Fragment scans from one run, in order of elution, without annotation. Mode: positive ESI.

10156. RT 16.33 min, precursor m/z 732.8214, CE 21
    m/z (Th)    INTENSITY
=========================
     89.0598           44
    175.2029           34
    184.0735          100
    211.1765           37
    234.2574           38
    356.8704           37
    414.4211           44

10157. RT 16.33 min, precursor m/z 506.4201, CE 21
    m/z (Th)    INTENSITY
=========================
     87.1230           83
     93.9984           89
    102.1278          100
    116.1072           79

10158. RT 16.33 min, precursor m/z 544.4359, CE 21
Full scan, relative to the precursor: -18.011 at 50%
    m/z (Th)    INTENSITY
=========================
    158.9635          100
    167.9931           60
    215.2189           61
    227.0826           73
    232.2505           67
    271.8283           65
    422.7718           67
    451.7357           78

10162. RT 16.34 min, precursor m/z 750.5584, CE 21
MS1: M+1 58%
    m/z (Th)    INTENSITY
=========================
     88.1120          100
    750.5583           57

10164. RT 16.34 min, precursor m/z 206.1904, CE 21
    m/z (Th)    INTENSITY
=========================
     59.0466            4
     98.9446            4
    116.0532            4
    138.9002            4
    200.0163            4
    206.1903          100

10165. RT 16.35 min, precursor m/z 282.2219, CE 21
    m/z (Th)    INTENSITY
=========================
    125.9021            3
    203.0853           21
    240.1527            4
    282.2216          100

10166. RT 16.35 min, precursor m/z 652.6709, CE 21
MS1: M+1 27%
    m/z (Th)    INTENSITY
=========================
     88.1121          100
    201.2277           15
    208.9547           15
    272.9011           17
    436.3011           16

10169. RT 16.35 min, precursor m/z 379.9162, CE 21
    m/z (Th)    INTENSITY
=========================
     94.9911           33
    107.9668          100
    121.1188           34
    187.9016           33
    313.0032           37

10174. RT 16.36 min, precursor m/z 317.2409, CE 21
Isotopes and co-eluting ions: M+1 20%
    m/z (Th)    INTENSITY
=========================
    102.1278          100
    119.1376           11
    147.1056            9
    198.2178           11
    257.9434            9

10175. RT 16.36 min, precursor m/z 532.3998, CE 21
    m/z (Th)    INTENSITY
=========================
     58.7338           22
     73.4578           20
     75.4613           21
     97.8261           22
    142.1227          100
    160.4002           24
    231.6389           24
    279.2247           23
    372.6066           21
    423.2947           27

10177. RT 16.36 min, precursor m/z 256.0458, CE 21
    m/z (Th)    INTENSITY
=========================
    125.1074           11
    194.0093           66
    256.0461          100

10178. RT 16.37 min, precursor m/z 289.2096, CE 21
    m/z (Th)    INTENSITY
=========================
     53.0552           17
     77.9661           17
     88.1120          100
    127.1095           17
    167.9735           16
    192.8511           17
    228.1011           19

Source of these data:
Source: Homo sapiens; human cytomegalovirus
Instrument: Thermo Orbitrap Exploris 240
Study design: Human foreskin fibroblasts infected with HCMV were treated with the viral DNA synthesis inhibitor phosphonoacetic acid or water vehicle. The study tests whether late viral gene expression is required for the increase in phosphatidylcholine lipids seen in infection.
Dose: 100 ug/mL
Treatment: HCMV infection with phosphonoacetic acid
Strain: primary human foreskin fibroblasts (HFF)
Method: positive mode, reversed phase C18
Time: 72 hours post infection
Material: cultured primary fibroblast cells
Title: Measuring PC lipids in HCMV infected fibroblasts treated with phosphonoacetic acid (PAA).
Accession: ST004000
